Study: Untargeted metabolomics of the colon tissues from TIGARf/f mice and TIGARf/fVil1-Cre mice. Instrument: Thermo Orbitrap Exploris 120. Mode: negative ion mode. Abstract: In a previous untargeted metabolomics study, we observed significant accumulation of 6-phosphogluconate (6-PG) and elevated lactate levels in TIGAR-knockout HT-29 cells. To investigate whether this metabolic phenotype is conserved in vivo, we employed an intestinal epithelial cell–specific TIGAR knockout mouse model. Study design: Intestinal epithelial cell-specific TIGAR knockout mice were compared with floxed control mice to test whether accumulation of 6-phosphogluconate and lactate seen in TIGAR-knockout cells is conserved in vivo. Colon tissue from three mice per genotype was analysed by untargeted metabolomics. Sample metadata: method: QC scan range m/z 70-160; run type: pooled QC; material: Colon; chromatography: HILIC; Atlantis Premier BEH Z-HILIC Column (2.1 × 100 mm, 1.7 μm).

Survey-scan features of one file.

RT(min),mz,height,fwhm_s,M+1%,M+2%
0.02,119.9473,5.5e4,2,-,-
0.02,118.0162,5.1e4,2,-,-
0.02,114.0562,2.7e4,5,-,-
0.03,112.0540,1.6e4,4,-,-
0.03,103.0175,1.2e4,3,-,-
0.03,97.0408,8.3e3,4,-,-
0.04,143.1077,1.1e5,5,-,-
0.04,94.9806,7.8e4,6,-,-
0.05,85.9996,1.1e5,6,-,-
0.05,121.0156,5.6e4,4,-,-
0.06,88.0404,1.2e5,7,-,-
0.06,112.9856,7.3e4,4,-,-
0.06,85.0294,3.4e4,2,-,-
0.08,74.0247,6.1e4,7,-,-
0.08,116.0717,2.9e4,12,-,-
0.09,112.0406,1.1e4,6,-,-
0.10,111.0202,6.9e4,4,-,-
0.10,122.0346,1.3e4,6,-,-
0.10,143.1077,1.1e5,9,-,-
0.10,76.9700,2.8e4,13,-,-
0.10,112.9992,2.2e4,4,-,-
0.10,103.0175,1.5e4,4,-,-
0.10,94.0298,8.8e3,7,-,-
0.11,121.0156,6.1e4,5,-,-
0.11,122.0246,9.1e3,4,-,-
0.11,109.0297,4.7e3,4,-,-
0.12,118.0298,5.1e3,3,-,-
0.13,134.8946,1.2e5,8,-,-
0.13,103.0175,1.5e4,3,-,-
0.14,96.0203,1.0e5,3,-,-
0.14,104.0128,6.0e4,9,-,-
0.14,95.0250,2.4e4,3,-,-
0.15,112.0153,3.5e4,9,-,-
0.15,94.0298,9.4e3,5,-,-
0.15,123.0312,6.5e3,5,-,-
0.15,85.9996,1.2e5,7,-,-
0.15,98.0247,8.6e4,6,-,-
0.16,84.9907,1.2e5,8,2,-
0.16,94.9806,7.1e4,21,-,-
0.16,109.0156,6.7e4,10,-,-
0.17,108.0315,2.6e4,8,-,-
0.17,146.9589,1.6e4,8,-,-
0.18,118.0159,7.3e4,11,-,-
0.18,113.0357,2.3e4,14,-,-
0.18,111.0312,9.0e3,9,-,-
0.19,135.0430,8.5e4,4,-,-
0.19,112.9225,3.4e4,4,-,-
0.19,122.0346,1.6e4,9,-,-
0.20,96.0203,1.1e5,4,-,-
0.20,119.9470,7.4e4,7,-,-
0.20,104.0128,6.4e4,7,-,-
0.20,79.0176,3.1e4,15,-,-
0.20,86.0010,6.1e3,3,-,-
0.21,88.0404,1.3e5,3,-,-
0.21,118.9269,1.4e4,13,-,-
0.21,112.0406,9.9e3,6,-,-
0.21,112.0466,6.0e3,25,-,-
0.21,112.0476,4.7e3,5,-,-
0.22,143.1078,1.1e5,2,-,-
0.22,75.0088,4.4e4,12,-,-
0.23,118.0297,5.2e3,5,-,-
0.24,121.9440,2.8e4,41,-,-
0.24,146.9586,1.6e4,13,-,-
0.25,90.0097,2.9e4,4,-,-
0.25,120.0268,9.0e3,11,-,-
0.25,123.0311,5.8e3,4,-,-
0.25,112.9856,7.6e4,12,-,-
0.25,109.0156,6.5e4,6,-,-
0.25,112.0153,3.9e4,6,6,-
0.25,113.0550,3.3e4,13,-,-
0.26,84.9907,1.3e5,6,-,-
0.26,145.0268,7.4e4,14,-,-
0.26,94.0298,8.1e3,3,-,-
0.27,80.0016,1.1e5,2,-,-
0.27,123.9021,8.2e4,15,-,-
0.27,114.0560,3.1e4,13,-,-
0.28,85.9996,1.1e5,5,-,-
0.28,98.0248,8.6e4,6,-,-
0.28,111.0311,9.4e3,3,-,-
0.29,134.8946,1.1e5,4,-,-
0.29,94.0298,9.1e3,3,-,-
0.30,92.0128,3.7e4,6,-,-
0.30,146.9688,3.6e4,5,-,-
0.30,116.0717,3.0e4,26,8,-
0.30,112.0536,1.5e4,8,-,-
0.30,128.0128,4.8e3,10,-,-
0.30,80.0016,1.1e5,4,-,-
0.31,103.0176,1.7e4,12,-,-
0.32,96.0203,1.2e5,2,-,-
0.32,104.0131,5.9e4,3,-,-
0.33,146.9597,1.5e4,6,-,-
0.34,146.0306,4.9e3,8,-,-
0.34,108.0316,3.2e4,14,-,-
0.34,141.0099,9.4e3,16,-,-
0.35,91.0221,1.1e5,3,-,-
0.35,74.9908,4.5e4,3,-,-
0.35,92.0217,6.6e3,3,-,-
0.36,84.9907,1.3e5,5,-,-
0.36,111.0200,7.7e4,5,-,-
0.36,126.0309,6.5e4,26,-,-
